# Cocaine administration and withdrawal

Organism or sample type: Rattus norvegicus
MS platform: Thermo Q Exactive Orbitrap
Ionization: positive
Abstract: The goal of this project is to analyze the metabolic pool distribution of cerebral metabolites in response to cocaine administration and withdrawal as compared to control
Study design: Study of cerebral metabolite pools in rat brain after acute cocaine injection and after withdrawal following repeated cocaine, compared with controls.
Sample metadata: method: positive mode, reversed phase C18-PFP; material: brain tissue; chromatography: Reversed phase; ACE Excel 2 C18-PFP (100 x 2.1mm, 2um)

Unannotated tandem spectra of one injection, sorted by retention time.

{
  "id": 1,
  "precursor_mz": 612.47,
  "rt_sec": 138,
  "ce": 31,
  "Mz": [574.73, 600.32, 594.32, 569.22, 508.29, 556.58, 490.26, 560.55, 554.70, 526.74, 551.90, 565.54, 566.62, 561.26, 451.23, 601.33, 550.36, 549.23, 462.32, 570.03, 576.19, 563.61],
  "rel_int": [999, 455, 145, 126, 117, 97, 96, 95, 94, 85, 56, 53, 50, 50, 46, 44, 43, 42, 42, 41, 39, 37]
}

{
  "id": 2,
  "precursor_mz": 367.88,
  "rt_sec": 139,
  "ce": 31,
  "Mz": [353.37, 350.17, 303.84, 269.00, 235.95, 354.31, 332.20, 349.33],
  "rel_int": [999, 189, 109, 100, 67, 52, 34, 30]
}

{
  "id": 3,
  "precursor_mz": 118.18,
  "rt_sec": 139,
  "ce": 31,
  "Mz": [72.14],
  "rel_int": [999]
}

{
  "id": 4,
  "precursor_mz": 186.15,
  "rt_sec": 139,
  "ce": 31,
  "Mz": [169.06, 167.08, 110.18, 168.21, 170.01, 123.13, 157.16, 151.09, 139.12, 140.17, 111.14, 143.05, 158.12, 149.15, 126.12, 141.07, 153.09, 125.14, 138.14, 153.96, 129.01, 120.10],
  "rel_int": [999, 782, 411, 411, 290, 241, 168, 159, 142, 90, 77, 70, 68, 67, 62, 59, 53, 52, 47, 45, 39, 38]
}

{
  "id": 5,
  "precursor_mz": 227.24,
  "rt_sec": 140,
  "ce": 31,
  "Mz": [209.18, 100.16, 210.24],
  "rel_int": [999, 62, 36]
}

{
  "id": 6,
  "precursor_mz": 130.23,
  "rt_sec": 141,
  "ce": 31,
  "Mz": [74.11, 130.16, 57.12, 75.19],
  "rel_int": [999, 508, 158, 51]
}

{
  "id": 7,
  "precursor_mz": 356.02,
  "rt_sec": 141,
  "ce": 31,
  "Mz": [130.17, 194.07, 152.08, 267.01, 193.23, 227.29],
  "rel_int": [999, 880, 257, 90, 83, 64]
}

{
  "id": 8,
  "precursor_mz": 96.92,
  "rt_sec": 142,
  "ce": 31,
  "Mz": [79.16, 69.22, 55.25, 97.26, 67.20],
  "rel_int": [999, 876, 275, 58, 42]
}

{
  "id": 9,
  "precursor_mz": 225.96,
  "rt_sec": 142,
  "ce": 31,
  "Mz": [209.12, 208.10, 207.05, 197.22, 169.12, 166.08, 147.06, 179.13, 105.17, 194.07, 182.13, 183.14, 165.13, 210.04, 100.14, 193.01, 180.13, 181.13, 198.14],
  "rel_int": [999, 212, 152, 126, 107, 100, 70, 70, 58, 56, 56, 48, 44, 40, 39, 35, 34, 33, 31]
}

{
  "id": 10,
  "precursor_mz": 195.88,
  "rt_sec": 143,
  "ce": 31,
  "Mz": [163.93, 153.10, 154.14, 178.07, 179.04, 152.24, 177.09],
  "rel_int": [999, 150, 66, 64, 59, 49, 43]
}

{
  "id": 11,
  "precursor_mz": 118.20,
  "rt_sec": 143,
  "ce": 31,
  "Mz": [72.13],
  "rel_int": [999]
}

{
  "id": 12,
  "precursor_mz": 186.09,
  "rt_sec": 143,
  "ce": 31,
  "Mz": [167.07, 169.05, 110.09, 168.28, 123.15, 157.21, 169.97, 139.08, 140.14, 151.15, 149.15, 126.21, 138.09, 143.15, 141.11, 111.19, 125.16, 129.17, 95.15, 109.44, 85.13, 158.18],
  "rel_int": [999, 694, 542, 463, 218, 206, 176, 164, 113, 109, 98, 89, 75, 73, 64, 59, 51, 49, 43, 42, 42, 42]
}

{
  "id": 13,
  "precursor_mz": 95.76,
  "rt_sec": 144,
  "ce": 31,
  "Mz": [67.16, 63.24],
  "rel_int": [999, 30]
}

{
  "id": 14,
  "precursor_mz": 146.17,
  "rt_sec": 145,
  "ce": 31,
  "Mz": [85.11, 127.08, 128.07, 99.05, 86.21, 103.14, 100.17, 129.15, 118.14],
  "rel_int": [999, 918, 217, 163, 152, 65, 60, 54, 40]
}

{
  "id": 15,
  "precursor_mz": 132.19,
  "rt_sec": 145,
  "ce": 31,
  "Mz": [86.12, 114.07],
  "rel_int": [999, 30]
}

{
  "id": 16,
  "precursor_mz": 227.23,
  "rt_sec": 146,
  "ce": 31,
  "Mz": [209.17, 100.14, 210.28],
  "rel_int": [999, 65, 47]
}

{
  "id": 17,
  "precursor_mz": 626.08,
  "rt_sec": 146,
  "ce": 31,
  "Mz": [575.25, 480.29, 576.34, 617.18, 481.30, 363.16, 306.21, 541.94, 267.21, 325.06, 577.39, 608.12],
  "rel_int": [999, 681, 322, 315, 175, 74, 66, 63, 46, 40, 36, 34]
}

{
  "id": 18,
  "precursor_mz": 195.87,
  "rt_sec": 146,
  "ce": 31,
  "Mz": [163.92, 178.08, 177.08, 154.14, 151.00],
  "rel_int": [999, 59, 50, 49, 36]
}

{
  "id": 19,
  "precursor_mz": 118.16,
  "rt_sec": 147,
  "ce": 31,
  "Mz": [72.10],
  "rel_int": [999]
}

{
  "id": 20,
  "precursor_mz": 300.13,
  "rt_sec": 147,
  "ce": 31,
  "Mz": [283.15],
  "rel_int": [999]
}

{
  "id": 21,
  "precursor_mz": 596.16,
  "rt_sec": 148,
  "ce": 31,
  "Mz": [460.58, 501.82, 487.82, 502.55, 525.97, 488.44, 452.35, 493.06, 527.18, 583.52, 394.79, 438.36, 403.73, 461.61, 341.42],
  "rel_int": [999, 659, 342, 293, 238, 222, 165, 141, 55, 48, 44, 42, 40, 39, 38]
}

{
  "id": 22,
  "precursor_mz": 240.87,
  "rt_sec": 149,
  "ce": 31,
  "Mz": [223.11, 222.08, 224.07, 181.08, 196.08, 143.19, 164.22, 180.19, 165.13, 194.33, 163.31, 209.15, 210.08, 213.17, 133.22, 205.21, 212.20, 105.08, 195.15, 197.08, 199.25, 166.07],
  "rel_int": [999, 779, 273, 185, 183, 172, 159, 146, 142, 134, 120, 116, 114, 113, 105, 103, 98, 97, 96, 89, 82, 76]
}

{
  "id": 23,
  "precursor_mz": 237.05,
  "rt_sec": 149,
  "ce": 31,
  "Mz": [162.05],
  "rel_int": [999]
}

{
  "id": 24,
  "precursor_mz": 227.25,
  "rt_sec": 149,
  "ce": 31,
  "Mz": [209.16, 100.13, 210.16],
  "rel_int": [999, 62, 43]
}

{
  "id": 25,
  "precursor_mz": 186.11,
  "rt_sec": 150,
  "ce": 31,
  "Mz": [167.12, 169.06, 110.07, 168.22, 170.09, 157.12, 123.17, 139.10, 140.15, 126.07, 151.17, 149.17, 143.04, 153.10, 158.12, 111.14, 154.12, 141.14, 150.50, 138.23, 125.06, 120.03],
  "rel_int": [999, 830, 540, 402, 248, 243, 195, 135, 111, 103, 90, 79, 74, 71, 59, 57, 56, 53, 51, 47, 46, 43]
}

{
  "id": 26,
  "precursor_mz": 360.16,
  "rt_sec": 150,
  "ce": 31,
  "Mz": [330.59],
  "rel_int": [999]
}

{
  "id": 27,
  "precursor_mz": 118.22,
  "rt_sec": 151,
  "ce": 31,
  "Mz": [72.15],
  "rel_int": [999]
}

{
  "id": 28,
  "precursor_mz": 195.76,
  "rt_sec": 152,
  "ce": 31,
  "Mz": [163.96, 178.08, 177.07, 154.11, 151.03, 167.06, 179.08, 137.11, 89.06, 168.14, 133.18, 149.14, 153.14, 70.14, 150.08],
  "rel_int": [999, 171, 162, 118, 76, 60, 58, 55, 53, 47, 45, 39, 37, 35, 33]
}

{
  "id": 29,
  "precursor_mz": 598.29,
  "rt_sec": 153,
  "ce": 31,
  "Mz": [570.90, 223.09, 340.88, 564.89, 384.39, 532.56, 586.09, 565.61, 541.87, 540.21, 504.15, 224.19, 539.47, 545.75, 546.43, 550.80, 556.81, 587.29, 562.86, 534.30, 583.26, 589.41],
  "rel_int": [999, 921, 645, 425, 335, 234, 206, 200, 150, 145, 145, 136, 96, 95, 86, 84, 83, 81, 78, 69, 65, 57]
}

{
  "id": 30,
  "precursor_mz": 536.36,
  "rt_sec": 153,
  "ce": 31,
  "Mz": [524.32, 490.32, 484.61, 493.04, 521.23, 508.36, 437.29, 449.17],
  "rel_int": [999, 92, 77, 65, 57, 38, 37, 32]
}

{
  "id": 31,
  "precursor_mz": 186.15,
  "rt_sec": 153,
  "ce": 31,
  "Mz": [169.08, 167.05, 110.10, 168.28, 170.05, 126.08, 139.18, 123.15, 157.15, 140.12, 111.18, 158.13, 143.03, 151.07, 112.13, 138.08, 149.25],
  "rel_int": [999, 557, 519, 443, 272, 190, 145, 131, 128, 116, 100, 74, 68, 67, 63, 42, 42]
}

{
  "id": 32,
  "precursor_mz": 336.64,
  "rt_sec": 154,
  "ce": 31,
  "Mz": [295.19, 309.19, 319.18, 310.07, 318.24, 294.37, 305.20, 304.29, 277.98, 308.04, 320.18, 293.28, 290.08, 292.36, 306.05, 317.39, 307.13, 291.17, 263.15, 299.64, 301.23, 259.93],
  "rel_int": [999, 412, 397, 351, 345, 290, 287, 240, 231, 188, 187, 156, 151, 128, 126, 121, 113, 109, 108, 107, 99, 96]
}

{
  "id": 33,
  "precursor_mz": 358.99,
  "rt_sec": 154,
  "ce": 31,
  "Mz": [191.16, 190.07, 342.15, 341.16, 329.12, 330.17, 359.18, 328.18],
  "rel_int": [999, 664, 241, 233, 134, 91, 38, 38]
}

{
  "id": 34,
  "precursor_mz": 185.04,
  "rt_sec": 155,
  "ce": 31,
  "Mz": [110.07, 167.07],
  "rel_int": [999, 275]
}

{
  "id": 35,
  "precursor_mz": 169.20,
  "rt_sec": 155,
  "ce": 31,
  "Mz": [151.09, 150.10, 152.12],
  "rel_int": [999, 187, 79]
}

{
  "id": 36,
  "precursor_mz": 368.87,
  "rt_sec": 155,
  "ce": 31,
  "Mz": [185.15, 341.24, 184.09, 324.25, 340.03, 281.13, 350.21, 233.31, 337.23, 325.21, 110.09, 338.29, 326.12],
  "rel_int": [999, 162, 116, 97, 59, 57, 54, 49, 38, 37, 32, 31, 30]
}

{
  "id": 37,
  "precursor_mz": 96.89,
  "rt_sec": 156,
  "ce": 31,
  "Mz": [79.06, 69.22, 54.97, 56.31, 97.09],
  "rel_int": [999, 504, 321, 172, 151]
}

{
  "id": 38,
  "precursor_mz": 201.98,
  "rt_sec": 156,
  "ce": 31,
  "Mz": [159.02, 183.10, 184.07, 185.12, 160.11, 174.19, 128.86, 157.13, 156.20, 102.16, 155.18, 143.25, 142.12, 175.11, 111.15, 169.04, 173.15, 170.07, 161.15, 101.16, 127.02, 145.16],
  "rel_int": [999, 489, 459, 310, 228, 155, 153, 152, 149, 133, 133, 131, 117, 113, 101, 92, 87, 73, 70, 69, 66, 46]
}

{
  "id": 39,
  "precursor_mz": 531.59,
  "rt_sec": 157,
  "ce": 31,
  "Mz": [519.70, 490.17, 488.56, 479.79, 430.46, 446.03, 377.11, 508.25],
  "rel_int": [999, 68, 64, 63, 59, 39, 38, 37]
}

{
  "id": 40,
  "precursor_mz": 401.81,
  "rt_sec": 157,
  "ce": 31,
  "Mz": [384.19, 385.06, 383.31, 381.10, 355.16, 360.16, 357.35, 356.36, 358.15, 392.42, 393.79, 309.04, 371.21, 330.01, 371.94, 373.25, 391.52, 247.22, 326.00, 402.14, 349.37, 359.24],
  "rel_int": [999, 813, 659, 479, 460, 406, 336, 300, 276, 240, 199, 196, 194, 182, 167, 165, 155, 126, 123, 111, 107, 105]
}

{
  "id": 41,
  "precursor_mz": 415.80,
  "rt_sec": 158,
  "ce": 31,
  "Mz": [356.06, 398.10, 355.22, 397.07, 399.17, 342.45, 371.06, 339.18, 381.20, 329.20, 394.03, 338.42, 407.09, 341.01, 339.95, 250.18, 357.04, 406.01, 330.24, 337.44],
  "rel_int": [999, 397, 264, 178, 146, 81, 62, 60, 52, 45, 45, 44, 42, 35, 35, 35, 34, 33, 32, 31]
}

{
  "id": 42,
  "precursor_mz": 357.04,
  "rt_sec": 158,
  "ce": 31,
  "Mz": [340.15],
  "rel_int": [999]
}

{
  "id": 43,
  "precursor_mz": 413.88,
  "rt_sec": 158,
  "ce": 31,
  "Mz": [354.92, 395.87, 397.11, 367.29, 368.37, 340.21, 156.11, 328.24, 385.18, 383.55, 341.12, 369.37, 244.99, 370.21, 365.31, 406.10, 391.83, 329.26, 180.21, 384.37, 338.01, 291.11],
  "rel_int": [999, 593, 582, 361, 335, 298, 261, 189, 163, 133, 106, 105, 92, 91, 87, 85, 79, 71, 71, 67, 65, 55]
}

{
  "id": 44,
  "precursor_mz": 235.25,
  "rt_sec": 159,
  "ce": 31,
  "Mz": [86.12, 87.10],
  "rel_int": [999, 46]
}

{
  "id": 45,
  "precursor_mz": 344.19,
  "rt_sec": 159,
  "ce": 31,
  "Mz": [327.16],
  "rel_int": [999]
}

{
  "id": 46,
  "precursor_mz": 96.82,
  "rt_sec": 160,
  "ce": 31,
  "Mz": [69.17, 79.11, 55.16, 67.15],
  "rel_int": [999, 868, 341, 84]
}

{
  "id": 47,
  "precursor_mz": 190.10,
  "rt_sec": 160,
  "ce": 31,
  "Mz": [172.02, 190.04, 173.03, 144.08],
  "rel_int": [999, 232, 97, 72]
}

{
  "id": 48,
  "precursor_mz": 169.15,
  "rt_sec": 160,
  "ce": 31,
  "Mz": [151.14, 150.18],
  "rel_int": [999, 223]
}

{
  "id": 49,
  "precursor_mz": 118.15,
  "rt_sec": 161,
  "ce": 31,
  "Mz": [72.12],
  "rel_int": [999]
}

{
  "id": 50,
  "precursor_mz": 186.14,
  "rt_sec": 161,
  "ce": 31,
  "Mz": [110.08, 167.12, 169.05, 168.18, 157.05, 170.07, 123.10, 139.11, 126.12, 111.06, 140.13, 151.11, 158.13, 149.20, 125.22, 143.02, 141.04],
  "rel_int": [999, 668, 519, 241, 145, 103, 102, 96, 84, 78, 67, 59, 39, 35, 32, 31, 30]
}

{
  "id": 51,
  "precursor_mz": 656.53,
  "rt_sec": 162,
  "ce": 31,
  "Mz": [644.83, 595.74, 647.55, 623.51, 643.16, 591.21, 416.19, 563.17, 546.07, 595.09, 636.51, 638.63, 630.34, 245.13],
  "rel_int": [999, 248, 109, 102, 73, 61, 47, 47, 44, 43, 39, 38, 35, 34]
}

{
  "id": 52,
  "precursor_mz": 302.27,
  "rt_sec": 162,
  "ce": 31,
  "Mz": [243.06, 99.08, 140.92, 159.01, 244.19, 270.22, 145.16, 284.99, 100.07, 95.20, 271.16, 284.11, 144.12, 142.14],
  "rel_int": [999, 779, 574, 316, 119, 110, 109, 59, 45, 43, 41, 38, 35, 30]
}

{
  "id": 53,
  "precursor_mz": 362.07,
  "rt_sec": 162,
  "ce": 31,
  "Mz": [344.12],
  "rel_int": [999]
}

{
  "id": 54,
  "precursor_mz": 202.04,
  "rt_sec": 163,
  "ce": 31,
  "Mz": [156.05, 155.10, 185.02, 184.12, 154.15, 157.13],
  "rel_int": [999, 244, 106, 39, 39, 34]
}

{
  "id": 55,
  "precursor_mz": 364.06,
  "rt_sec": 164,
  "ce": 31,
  "Mz": [346.09, 345.14],
  "rel_int": [999, 511]
}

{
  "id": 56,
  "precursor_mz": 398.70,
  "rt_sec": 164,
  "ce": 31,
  "Mz": [200.06, 352.35, 154.08, 389.86, 381.95, 379.73, 341.29, 369.93, 182.86, 179.87, 327.27, 246.03, 243.96, 354.19],
  "rel_int": [999, 129, 106, 49, 42, 38, 38, 37, 35, 35, 35, 34, 33, 32]
}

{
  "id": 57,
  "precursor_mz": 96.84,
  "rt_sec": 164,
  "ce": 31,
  "Mz": [69.16, 55.09, 79.14],
  "rel_int": [999, 457, 355]
}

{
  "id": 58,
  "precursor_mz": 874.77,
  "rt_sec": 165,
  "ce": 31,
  "Mz": [823.44, 836.43, 862.89, 793.48, 822.79, 663.88, 830.34, 853.28, 664.54, 831.24, 863.67, 817.18, 824.73, 720.51, 787.68, 828.98, 674.38, 825.79, 789.08, 794.33, 673.24, 563.14],
  "rel_int": [999, 845, 804, 796, 519, 473, 440, 433, 412, 357, 338, 337, 325, 295, 291, 249, 244, 241, 213, 210, 194, 182]
}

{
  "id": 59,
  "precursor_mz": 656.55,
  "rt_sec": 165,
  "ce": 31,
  "Mz": [644.82, 595.52, 563.17, 623.21, 643.67, 647.63, 642.88, 546.04, 590.90, 636.64, 632.75, 630.35, 638.68, 569.35, 416.23],
  "rel_int": [999, 226, 76, 74, 70, 52, 51, 49, 45, 45, 42, 41, 39, 38, 36]
}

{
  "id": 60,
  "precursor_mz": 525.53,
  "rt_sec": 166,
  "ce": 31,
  "Mz": [483.88, 511.65, 514.99, 245.02, 515.90, 511.04, 217.20, 476.57, 500.03, 416.14, 479.33, 517.74, 427.35, 498.70, 319.24, 359.01, 181.06, 495.32, 509.87, 156.20],
  "rel_int": [999, 658, 293, 254, 126, 123, 99, 77, 60, 56, 52, 46, 44, 41, 40, 39, 37, 35, 32, 32]
}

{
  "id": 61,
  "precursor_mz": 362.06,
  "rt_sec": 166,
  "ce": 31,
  "Mz": [344.11],
  "rel_int": [999]
}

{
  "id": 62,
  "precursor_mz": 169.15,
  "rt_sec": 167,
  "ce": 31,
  "Mz": [151.13, 150.18, 152.08],
  "rel_int": [999, 247, 55]
}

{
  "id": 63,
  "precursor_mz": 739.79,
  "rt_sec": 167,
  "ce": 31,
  "Mz": [644.84, 674.33, 681.64, 235.12, 263.13, 669.79, 664.43, 687.31, 726.30, 699.21, 569.32, 720.80, 578.26, 688.16, 673.56, 675.27, 694.51, 692.25, 334.19, 656.53, 449.12, 623.52],
  "rel_int": [999, 897, 579, 314, 219, 203, 203, 169, 131, 124, 117, 95, 85, 84, 78, 77, 74, 72, 68, 62, 54, 54]
}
